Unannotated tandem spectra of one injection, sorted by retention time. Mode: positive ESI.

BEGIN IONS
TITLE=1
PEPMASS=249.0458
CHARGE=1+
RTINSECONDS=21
88.0390 19
97.0282 31
101.0082 85
105.0032 16
113.0081 33
116.1070 16
119.0190 145
129.0031 587
131.0188 106
133.0342 17
142.0863 15
143.0189 414
147.0137 999
153.0032 35
155.0188 341
157.0346 19
159.0137 216
161.0293 283
167.0189 37
170.0300 33
171.0137 150
173.0294 358
177.0244 172
183.0139 55
185.0294 50
189.0241 405
191.0402 30
196.0465 15
201.0239 51
203.0394 31
207.0350 52
219.0354 42
221.0513 67
231.0346 47
239.0612 19
249.0456 470
END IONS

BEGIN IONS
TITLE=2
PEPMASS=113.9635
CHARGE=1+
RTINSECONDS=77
79.0544 13
90.9477 999
91.0574 19
108.9582 232
113.9636 363
END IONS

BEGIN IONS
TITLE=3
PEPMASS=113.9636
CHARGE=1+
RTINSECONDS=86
86.0602 12
90.9477 999
91.0575 19
108.9583 212
113.9637 343
END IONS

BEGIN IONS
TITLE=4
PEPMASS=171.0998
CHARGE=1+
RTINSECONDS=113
81.0700 40
89.0711 43
97.0651 47
99.0439 57
107.0853 62
111.0440 134
111.0799 62
125.0598 42
125.0958 75
139.0386 132
153.0904 78
156.0367 73
164.1380 35
171.0991 999
END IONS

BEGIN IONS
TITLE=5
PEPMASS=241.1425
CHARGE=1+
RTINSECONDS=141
84.9599 151
85.0648 151
93.0698 149
95.0493 213
97.0647 449
99.0440 692
99.0803 173
101.0597 141
107.0854 188
109.0649 145
111.0803 543
119.0856 103
121.0646 112
123.0803 139
125.0597 179
127.0751 165
135.0803 247
137.0960 130
139.0750 144
145.1009 159
149.0961 104
151.1121 114
159.1168 143
163.1117 237
165.0912 119
167.1063 129
177.0915 218
177.1272 193
181.0860 249
181.1223 519
195.0639 111
195.1017 140
205.1221 424
218.0704 121
223.1329 928
241.1417 999
END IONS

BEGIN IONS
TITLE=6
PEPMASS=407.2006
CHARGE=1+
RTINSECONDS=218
81.0698 15
93.0696 20
95.0490 23
95.0851 25
99.0435 40
107.0853 22
109.0646 18
111.0414 18
111.0799 23
119.0850 21
123.0798 21
125.0955 21
135.0796 19
137.0589 15
137.0958 15
139.1112 14
147.0797 16
149.0953 17
153.0906 21
163.0741 19
163.1109 18
165.0900 17
167.0679 49
181.0498 16
207.0986 17
233.1147 120
251.1252 978
265.1415 54
275.1230 21
291.1549 37
293.1355 170
309.1637 30
349.1594 28
389.1923 134
389.2355 20
407.2006 999
END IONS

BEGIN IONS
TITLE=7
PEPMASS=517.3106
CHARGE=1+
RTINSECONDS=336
90.0567 49
93.0697 63
95.0855 62
193.1193 60
249.1465 106
275.1242 53
345.8842 59
355.8403 59
430.7890 62
481.2446 54
517.3125 999
END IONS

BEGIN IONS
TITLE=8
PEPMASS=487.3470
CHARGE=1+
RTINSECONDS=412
93.0698 11
95.0856 17
107.0854 13
122.1043 12
137.8627 9
147.0105 11
157.1012 13
161.0955 13
171.1169 13
189.0895 12
233.0014 11
249.1468 21
251.1267 11
263.0468 297
263.0744 18
311.3207 11
319.1092 361
375.1716 406
414.1149 12
431.2333 83
469.3293 31
487.3401 999
END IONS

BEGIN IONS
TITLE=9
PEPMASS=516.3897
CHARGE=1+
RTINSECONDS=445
83.0854 66
97.0649 60
97.1008 83
103.9150 66
107.0852 60
109.1010 53
125.0963 143
132.0549 63
189.1116 80
207.1013 69
227.1290 86
245.1389 56
374.9074 61
481.3496 145
516.3947 999
END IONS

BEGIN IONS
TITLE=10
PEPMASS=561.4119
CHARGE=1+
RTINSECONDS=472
81.0702 55
107.1297 42
123.1160 39
143.9956 47
214.8853 46
233.1144 102
263.1617 999
310.8105 52
321.2412 88
561.4166 808
END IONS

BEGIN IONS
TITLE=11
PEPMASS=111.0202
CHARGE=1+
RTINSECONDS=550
78.9990 23
88.0043 999
93.0700 22
96.0168 13
97.0096 563
106.0148 44
END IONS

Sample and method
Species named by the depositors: Homo sapiens
MS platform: Q Exactive
Material: surface swab
Setting: house
Extract: ethanol
Title: Homechem LCMS data
